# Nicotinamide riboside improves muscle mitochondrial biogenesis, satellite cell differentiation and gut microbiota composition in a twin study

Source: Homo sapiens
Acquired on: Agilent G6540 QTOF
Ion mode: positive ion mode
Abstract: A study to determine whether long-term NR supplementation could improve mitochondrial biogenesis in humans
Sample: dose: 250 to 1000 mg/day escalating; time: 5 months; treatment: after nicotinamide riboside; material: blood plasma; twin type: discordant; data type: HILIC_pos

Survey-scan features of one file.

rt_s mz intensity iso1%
39 192.105 3.2e3 -
40 792.593 3.0e5 47
40 818.608 1.6e5 50
40 790.577 1.1e5 51
40 816.592 3.7e4 52
40 854.571 3.5e4 51
40 856.585 2.6e4 42
40 848.652 1.9e4 56
40 850.668 1.9e4 49
40 846.637 1.7e4 52
40 858.601 1.6e4 50
40 860.616 1.3e4 -
40 862.632 1.2e4 45
40 228.233 8.9e3 -
40 844.622 6.5e3 -
40 834.603 6.9e5 50
40 794.608 5.8e5 50
40 766.577 4.6e5 48
40 832.588 3.3e5 49
40 768.591 3.0e5 40
40 830.571 8.1e4 50
40 130.159 3.6e4 -
40 828.553 6.3e3 -
40 1560.171 5.4e3 -
40 170.154 3.2e3 -
41 806.572 2.3e6 49
41 808.586 1.5e6 44
41 810.602 1.4e6 46
41 1590.150 1.4e5 71
41 264.197 1.1e5 17
41 742.575 6.1e4 43
41 804.556 4.9e4 50
41 181.073 1.7e4 -
41 1550.153 1.6e4 74
41 1575.161 1.5e4 147
41 1582.187 4.6e3 -
41 454.389 2.7e3 -
41 782.571 3.0e6 47
41 784.585 2.1e6 43
41 786.601 1.5e6 42
41 1566.147 1.7e5 74
41 1565.138 1.0e5 -
41 426.358 2.9e4 29
41 1554.163 9.7e3 -
41 1556.161 8.1e3 61
41 1527.145 6.6e3 -
41 428.373 5.8e3 30
41 125.000 5.6e3 -
41 779.545 5.4e3 -
41 1524.137 4.3e3 85
41 740.558 3.0e3 -
41 716.555 2.8e3 50
41 1559.170 2.8e3 -
42 758.571 6.7e6 46
42 1516.136 3.6e5 91
42 1542.148 2.3e5 75
42 1540.134 1.6e5 91
42 184.074 3.0e4 6
42 1538.117 2.9e4 89
42 1530.151 1.1e4 93
42 424.344 1.0e4 -
42 1502.128 7.5e3 86
42 755.542 7.1e3 -
42 718.572 5.2e3 44
42 1505.141 5.2e3 -
42 1513.103 3.7e3 -
42 1501.132 2.7e3 -
43 756.554 2.4e5 56
43 732.555 1.8e5 -
43 730.539 7.0e4 41
43 185.129 5.2e4 12
43 734.566 4.0e4 31
43 706.538 2.7e4 47
43 195.123 2.6e4 9
43 1514.113 2.1e4 135
43 400.342 1.9e4 26
43 1490.116 1.8e4 80
43 398.326 1.1e4 -
43 1488.099 7.3e3 85
43 704.523 7.0e3 58
43 212.149 4.0e3 -
43 126.091 3.4e3 -
43 476.307 2.9e3 -
43 432.281 2.6e3 -
43 123.056 2.6e3 -
43 721.558 2.4e3 -
43 370.295 1.0e5 22
43 250.181 6.7e4 -
43 372.310 2.2e4 21
43 750.544 1.5e4 48
43 358.295 1.4e4 28
43 678.506 8.6e3 -
43 151.096 8.1e3 -
43 122.097 7.1e3 -
43 752.556 5.7e3 -
43 394.294 5.0e3 -
43 392.279 4.8e3 26
43 316.212 4.1e3 -
43 1508.105 3.9e3 75
43 168.123 3.6e3 -
43 396.310 3.2e3 -
44 585.272 7.8e4 37
44 368.280 4.2e4 23
44 184.170 1.9e4 -
44 1342.835 1.7e4 84
44 724.528 8.5e3 52
44 1368.847 5.9e3 -
44 174.149 4.4e3 -
44 1366.833 4.3e3 81
44 1370.861 4.1e3 74
44 799.579 3.3e3 -
44 583.254 3.2e3 54
44 128.107 3.2e3 -
45 356.280 2.0e4 20
45 114.091 8.7e3 11
45 177.103 7.4e3 -
45 163.087 5.8e3 13
45 142.159 3.4e3 -
45 800.590 3.2e3 43
45 424.355 2.6e3 42
45 344.280 8.6e4 23
45 764.524 1.9e4 51
45 776.579 1.7e4 48
45 366.265 8.9e3 31
45 438.379 4.6e3 31
45 136.112 4.5e3 -
45 1524.105 2.8e3 -
46 342.265 9.7e4 20
46 740.523 1.0e4 38
46 193.098 6.5e4 9
46 138.128 5.1e3 -
46 796.527 4.1e3 -
47 330.264 9.0e3 19
47 139.051 3.8e3 -
48 310.310 3.9e3 -
48 716.524 3.7e3 47
48 218.154 2.4e3 -
49 228.196 3.2e3 -
49 663.453 3.0e3 -
49 316.249 5.1e5 17
49 153.066 6.7e4 9
49 328.249 3.3e4 21
49 248.165 3.1e3 -
49 257.176 2.9e3 -
50 140.143 1.5e4 11
50 146.081 3.9e3 -
51 338.233 5.2e3 28
51 136.040 5.1e3 -
51 250.181 1.3e5 16
51 314.233 9.8e4 16
51 174.149 5.2e4 11
51 284.171 1.8e4 9
51 267.144 9.3e3 16
51 158.154 2.9e3 -
52 330.137 8.7e3 19
52 374.174 4.5e3 -
52 190.144 4.2e3 -
52 183.113 4.1e3 -
52 130.159 3.8e3 11
52 302.232 2.2e4 -
52 482.405 4.0e3 -
52 124.112 3.9e3 -
53 442.353 3.9e3 25
54 184.170 7.1e4 13
54 312.217 2.2e4 18
54 96.044 5.1e3 -
54 601.265 3.9e3 44
54 160.097 7.1e3 -
55 811.668 3.4e4 46
55 809.652 9.4e3 56
55 156.139 4.9e3 -
55 448.306 4.2e3 30
55 807.633 2.8e3 -
56 236.165 1.1e5 14
56 316.122 6.1e4 17
56 785.652 1.2e4 64
56 360.158 7.6e3 20
56 551.278 6.4e3 -
56 300.215 4.9e3 28
56 797.651 3.5e3 47
56 799.666 3.2e3 52
56 182.082 2.6e3 -
56 416.337 2.5e3 36
56 288.218 3.0e5 16
56 922.010 6.9e3 23
56 783.635 6.6e3 -
56 414.322 3.5e3 24
56 338.104 2.7e3 -
57 310.202 1.2e5 17
57 248.165 2.0e4 16
57 757.622 1.3e4 -
57 190.144 4.9e3 18
57 394.353 4.2e3 -
57 150.058 1.7e4 6
57 121.051 7.5e3 -
57 86.060 4.3e3 -
57 755.605 3.1e3 49
57 172.134 2.8e3 -
58 116.107 4.5e3 -
58 202.181 3.1e3 -
